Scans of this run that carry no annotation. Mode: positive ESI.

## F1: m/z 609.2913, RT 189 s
m/z: 110.0594; 122.0569; 124.0755; 136.0743; 140.0695; 141.0721; 142.0858; 148.0751; 149.0751; 154.0867; 164.0699; 165.0745; 182.0802; 183.0855; 287.1397; 288.1416; 305.1515; 315.1347; 321.1439; 323.1605; 329.1499; 330.1581; 345.1453; 371.0839; 438.2056; 456.2103; 468.2186; 609.2866
intensity: 5; 4; 10; 7; 50; 3; 59; 57; 6; 6; 41; 3; 56; 8; 100; 18; 4; 6; 7; 6; 8; 4; 8; 3; 8; 10; 5; 6

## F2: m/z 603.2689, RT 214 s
m/z: 227.0587; 245.0694; 246.0719; 263.0803; 264.0852; 281.0914; 415.1636; 416.1674; 417.1682; 433.1747
intensity: 21; 44; 5; 53; 4; 3; 100; 21; 4; 6

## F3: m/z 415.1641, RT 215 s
m/z: 153.0198; 171.0329; 189.0429; 191.0369; 209.0481; 227.0586; 228.0649; 245.0697; 246.0723; 263.0793; 264.0818; 281.0900; 413.2542; 415.1626
intensity: 6; 8; 4; 4; 24; 85; 11; 100; 11; 98; 8; 4; 6; 6

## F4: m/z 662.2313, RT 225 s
m/z: 249.0918; 253.0856; 267.1007; 268.1047; 295.0963; 296.0993; 297.1022; 313.1067
intensity: 4; 3; 23; 5; 100; 20; 3; 11

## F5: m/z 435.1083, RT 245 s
m/z: 99.0443; 107.0484; 119.0464; 121.0645; 123.0554; 123.1197; 124.0363; 145.1007; 147.0407; 169.1030; 247.0774; 311.0562; 311.1679; 312.0514; 323.0557; 324.0567; 371.0895; 375.0839; 384.0626; 399.0884; 401.0667; 402.0692; 403.0759; 417.0965; 418.0995; 419.0997; 420.2806; 435.1075
intensity: 4; 41; 4; 4; 5; 5; 5; 5; 5; 4; 5; 28; 5; 6; 57; 15; 9; 8; 12; 54; 10; 18; 9; 100; 29; 4; 6; 25

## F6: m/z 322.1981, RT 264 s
m/z: 79.0552; 109.1012; 117.0694; 135.0807; 137.0944; 143.0820; 167.1062; 187.1082; 263.1203; 322.1994
intensity: 7; 7; 5; 8; 6; 6; 6; 6; 6; 100

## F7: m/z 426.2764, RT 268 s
m/z: 95.0850; 122.0945; 123.1008; 126.0907; 138.0924; 144.1005; 147.1182; 158.1118; 166.0906; 177.0537; 188.1224; 211.1338; 212.1659; 213.1344; 237.1131; 241.1676; 272.1535; 273.1564; 294.1133; 300.1826; 301.1897; 302.1959; 303.1743; 312.2112; 408.2735; 410.2932; 424.3001; 426.2758
intensity: 4; 8; 5; 12; 3; 6; 5; 5; 4; 4; 3; 5; 5; 5; 5; 7; 14; 4; 4; 11; 100; 19; 5; 6; 4; 4; 3; 42

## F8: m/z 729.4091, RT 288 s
m/z: 269.1053; 287.1150; 305.1281; 306.1341; 323.1340; 499.2583; 500.2612; 501.2628
intensity: 17; 19; 57; 7; 5; 100; 26; 8

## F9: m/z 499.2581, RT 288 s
m/z: 123.0407; 213.0779; 235.1275; 251.0968; 267.1243; 269.1056; 270.1059; 287.1160; 288.1169; 289.1216; 305.1278; 306.1314; 323.1372; 368.2619; 386.2679; 404.2844; 499.2581
intensity: 3; 3; 4; 5; 5; 42; 8; 61; 16; 3; 100; 10; 10; 4; 9; 4; 14

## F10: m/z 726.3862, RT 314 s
m/z: 150.0871; 167.0667; 275.1731; 309.1221; 344.1722; 390.2224; 398.1892; 416.2001; 417.2026; 458.2111; 470.2570; 476.2152; 477.2171; 541.2835; 542.2844; 545.3092; 565.2820; 583.2910; 587.2831; 599.2886; 600.2913; 601.3052; 602.3103; 666.3605; 690.3650; 708.3865; 709.3870; 726.3823
intensity: 11; 6; 15; 19; 12; 7; 6; 19; 9; 20; 6; 10; 6; 38; 15; 6; 6; 29; 6; 7; 6; 37; 15; 9; 9; 11; 8; 100

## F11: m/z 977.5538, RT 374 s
m/z: 183.1506; 211.1430; 261.1236; 358.2136; 359.2216; 360.1938; 408.1971; 471.2950; 472.3003; 473.2774; 505.2797; 521.2829; 618.3310; 619.3287; 620.3409; 703.4199; 717.4372; 731.4197; 732.4196; 767.4083; 830.4863; 831.4883; 864.4719; 878.4808; 913.5553; 949.5606; 950.5635; 977.5557
intensity: 12; 13; 22; 45; 10; 23; 20; 22; 11; 10; 10; 18; 28; 19; 27; 11; 10; 35; 19; 9; 42; 21; 13; 20; 11; 18; 9; 100

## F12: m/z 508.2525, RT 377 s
m/z: 79.0537; 97.0993; 123.0397; 125.0930; 183.0643; 209.0803; 237.1060; 364.1977; 371.7036; 379.1810; 388.7258; 391.2023; 434.2332; 448.2238; 448.7196; 462.2545; 462.7519; 463.2527; 476.2554; 476.7559; 477.2589; 477.7549; 499.2484; 505.3156
intensity: 5; 5; 5; 5; 5; 5; 5; 9; 5; 7; 10; 6; 6; 7; 5; 12; 6; 6; 100; 35; 22; 9; 6; 6

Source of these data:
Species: Ceratotherium simum simum
Acquired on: maXis
Study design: Untargeted LC-MS/MS metabolomics of rhinoceros fecal extracts from a zoo, collected across many animals and time points. The design includes blanks, pooled QC, spiked QC and standard mixes.
Preparation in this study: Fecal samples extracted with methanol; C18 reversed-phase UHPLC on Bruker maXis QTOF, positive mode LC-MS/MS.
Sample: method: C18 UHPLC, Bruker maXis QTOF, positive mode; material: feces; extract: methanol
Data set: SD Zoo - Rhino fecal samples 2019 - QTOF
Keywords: rhino, transition, fecal metabolome
